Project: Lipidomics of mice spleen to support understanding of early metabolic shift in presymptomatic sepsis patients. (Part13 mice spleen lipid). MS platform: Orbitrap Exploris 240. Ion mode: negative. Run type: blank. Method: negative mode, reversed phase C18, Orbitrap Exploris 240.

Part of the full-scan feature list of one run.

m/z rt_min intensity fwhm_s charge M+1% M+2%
359.973 19.48 3.2e4 47 - - -
436.895 19.48 2.6e4 21 - - -
519.838 19.48 2.6e4 10 - - -
655.159 19.48 2.5e4 18 - - -
592.853 19.48 2.3e4 11 - - -
530.867 19.49 2.5e4 34 - - -
418.071 19.49 2.3e4 4 - - -
394.175 19.51 3.2e4 73 - - -
349.912 19.51 2.8e4 58 - - -
612.848 19.51 2.7e4 6 - - -
505.879 19.51 2.3e4 6 - - -
696.782 19.51 2.3e4 3 - - -
608.192 19.51 2.3e4 10 - - -
288.858 19.52 3.7e4 20 - - -
444.939 19.53 3.6e4 11 - - -
383.865 19.53 2.7e4 37 - - -
485.911 19.53 2.5e4 7 - - -
543.162 19.53 2.5e4 13 - - -
546.182 19.54 5.3e4 103 - - -
744.140 19.54 3.3e4 28 - - -
545.187 19.54 2.8e4 44 - - -
431.857 19.54 2.5e4 21 - - -
596.839 19.55 2.4e4 17 - - -
320.875 19.56 2.4e4 11 - - -
646.243 19.57 3.1e4 22 - - -
506.132 19.57 2.9e4 31 - - -
203.941 19.57 2.5e4 14 - - -
227.931 19.58 2.6e4 51 - - -
462.879 19.59 2.8e4 8 - - -
402.885 19.59 2.3e4 24 - - -
484.834 19.60 2.6e4 28 - - -
490.824 19.60 2.6e4 5 - - -
692.791 19.60 2.3e4 7 - - -
515.132 19.62 3.9e4 27 - - -
221.903 19.62 3.1e4 43 - - -
666.060 19.62 2.8e4 46 - - -
586.810 19.62 2.6e4 5 - - -
877.836 19.62 2.5e4 7 - - -
649.514 19.62 2.4e4 22 - - -
523.850 19.63 3.0e4 20 - - -
344.997 19.63 2.5e4 16 - - -
589.901 19.63 2.4e4 17 - - -
427.862 19.63 2.3e4 26 - - -
350.955 19.63 2.3e4 8 - - -
624.803 19.64 3.5e4 26 - - -
847.813 19.64 2.5e4 5 - - -
492.821 19.64 2.4e4 26 - - -
344.885 19.64 2.3e4 3 - - -
447.143 19.65 5.0e4 90 - - -
628.795 19.65 2.7e4 35 - - -
583.118 19.66 3.2e4 42 - - -
784.829 19.67 3.0e4 37 - - -
341.109 19.67 3.0e4 7 - - -
804.198 19.67 3.0e4 10 - - -
355.158 19.67 2.8e4 22 - - -
594.167 19.67 2.6e4 9 - - -
295.955 19.67 2.3e4 29 - - -
774.798 19.67 2.3e4 9 - - -
945.823 19.67 2.3e4 6 - - -
286.861 19.68 3.8e4 58 - - -
456.132 19.68 3.7e4 20 - - -
378.275 19.68 3.5e4 60 - - -
825.824 19.68 3.4e4 16 - - -
667.856 19.68 3.2e4 20 - - -
556.874 19.68 3.1e4 28 - - -
705.821 19.68 2.8e4 17 - - -
697.815 19.68 2.5e4 5 - - -
773.810 19.68 2.4e4 9 - - -
227.967 19.68 2.4e4 9 - - -
206.942 19.68 2.3e4 10 - - -
717.784 19.68 2.3e4 18 - - -
596.841 19.69 3.4e4 4 - - -
840.789 19.69 3.2e4 10 - - -
624.862 19.69 2.3e4 21 - - -
867.808 19.70 3.3e4 21 - - -
876.822 19.70 2.8e4 3 - - -
461.159 19.71 5.1e4 68 - - -
385.879 19.71 2.9e4 27 - - -
495.849 19.71 2.6e4 8 - - -
552.822 19.71 2.6e4 10 - - -
854.831 19.71 2.5e4 7 - - -
381.958 19.72 2.9e4 16 - - -
591.837 19.72 2.3e4 9 - - -
707.844 19.74 2.6e4 37 - - -
666.060 19.74 2.4e4 13 - - -
664.827 19.74 2.3e4 9 - - -
250.982 19.74 2.3e4 10 - - -
745.138 19.75 2.7e4 10 - - -
305.849 19.75 2.6e4 7 - - -
644.852 19.75 2.5e4 4 - - -
516.827 19.75 2.5e4 28 - - -
449.855 19.76 4.2e4 81 - - -
529.869 19.76 3.9e4 59 - - -
877.215 19.76 3.4e4 10 - - -
380.159 19.77 2.8e4 24 - - -
410.812 19.78 3.1e4 41 - - -
657.888 19.78 2.7e4 5 - - -
227.491 19.78 2.4e4 12 - - -
257.919 19.79 3.8e4 32 - - -
350.955 19.79 3.0e4 3 - - -
370.886 19.79 2.6e4 8 - - -
224.028 19.79 2.5e4 14 - - -
227.967 19.79 2.3e4 5 - - -
322.893 19.80 2.8e4 82 - - -
655.159 19.80 2.7e4 17 - - -
628.795 19.80 2.5e4 6 - - -
876.822 19.80 2.4e4 4 - - -
254.101 19.81 2.5e4 6 - - -
345.171 19.81 2.5e4 6 - - -
223.886 19.81 2.3e4 8 - - -
247.983 19.82 3.6e4 26 - - -
928.835 19.82 2.6e4 14 - - -
221.903 19.82 2.4e4 14 - - -
803.831 19.82 2.3e4 9 - - -
320.904 19.83 2.6e4 7 - - -
416.074 19.83 2.4e4 9 - - -
456.878 19.84 4.7e4 156 - - -
342.969 19.84 3.8e4 45 - - -
560.808 19.84 3.1e4 7 - - -
535.289 19.84 2.4e4 5 - - -
592.853 19.86 3.2e4 11 - - -
696.782 19.86 2.4e4 9 - - -
298.156 19.87 3.7e4 44 - - -
660.840 19.87 3.0e4 7 - - -
802.816 19.87 2.9e4 7 - - -
520.872 19.87 2.9e4 75 - - -
293.885 19.87 2.8e4 11 - - -
488.887 19.87 2.3e4 10 - - -
478.944 19.87 2.2e4 13 - - -
489.214 19.88 3.5e4 29 - - -
576.175 19.88 2.8e4 7 - - -
735.844 19.88 2.6e4 17 - - -
774.799 19.89 3.5e4 20 - - -
728.828 19.89 2.7e4 22 - - -
529.146 19.90 5.4e4 17 - - -
659.825 19.90 3.7e4 41 - - -
825.823 19.90 3.7e4 4 - - -
417.899 19.90 3.0e4 47 - - -
508.877 19.90 3.0e4 4 - - -
877.214 19.90 2.6e4 3 - - -
692.790 19.90 2.5e4 13 - - -
250.145 19.90 2.4e4 14 - - -
617.227 19.90 2.4e4 7 - - -
337.205 19.90 2.3e4 10 - - -
227.494 19.91 3.5e4 27 - - -
815.794 19.91 2.8e4 5 - - -
490.824 19.92 3.2e4 14 - - -
646.243 19.92 3.1e4 24 - - -
394.174 19.92 2.8e4 46 - - -
245.893 19.92 2.7e4 18 - - -
297.047 19.93 3.0e4 12 - - -
554.890 19.94 3.8e4 9 - - -
293.885 19.94 3.0e4 8 - - -
227.967 19.94 2.7e4 9 - - -
657.889 19.94 2.7e4 5 - - -
586.811 19.95 3.1e4 25 - - -
654.797 19.95 3.0e4 5 - - -
288.937 19.95 2.3e4 5 - - -
587.827 19.96 2.9e4 15 - - -
451.852 19.96 2.6e4 11 - - -
385.880 19.96 2.5e4 4 - - -
339.915 19.96 2.5e4 20 - - -
775.834 19.96 2.4e4 3 - - -
853.762 19.96 2.4e4 5 - - -
253.965 19.96 2.4e4 12 - - -
513.169 19.98 4.1e4 17 - - -
315.965 19.99 3.5e4 115 - - -
501.858 19.99 3.3e4 11 - - -
492.821 19.99 2.8e4 39 - - -
254.101 19.99 2.6e4 12 - - -
986.792 19.99 2.5e4 5 - - -
388.891 19.99 2.4e4 9 - - -
475.857 20.00 2.8e4 14 - - -
309.895 20.00 2.3e4 21 - - -
322.904 20.00 2.3e4 7 - - -
528.852 20.01 3.2e4 13 - - -
232.932 20.01 2.9e4 7 - - -
460.865 20.01 2.7e4 10 - - -
611.861 20.01 2.6e4 7 - - -
707.844 20.01 2.3e4 3 - - -
556.211 20.01 2.2e4 6 - - -
322.893 20.02 3.6e4 6 - - -
254.917 20.02 3.2e4 34 - - -
773.809 20.02 3.0e4 28 - - -
595.121 20.02 2.9e4 22 - - -
545.187 20.02 2.5e4 13 - - -
250.965 20.02 2.5e4 7 - - -
554.213 20.03 5.1e4 94 - - -
795.801 20.03 3.5e4 22 - - -
240.059 20.03 3.2e4 33 - - -
340.899 20.03 3.1e4 52 - - -
655.815 20.03 2.8e4 12 - - -
437.892 20.03 2.3e4 6 - - -
629.828 20.04 3.2e4 44 - - -
556.874 20.04 2.6e4 8 - - -
796.814 20.05 3.3e4 20 - - -
803.197 20.05 3.2e4 33 - - -
844.800 20.05 3.0e4 15 - - -
928.835 20.06 4.2e4 10 - - -
624.861 20.06 2.9e4 25 - - -
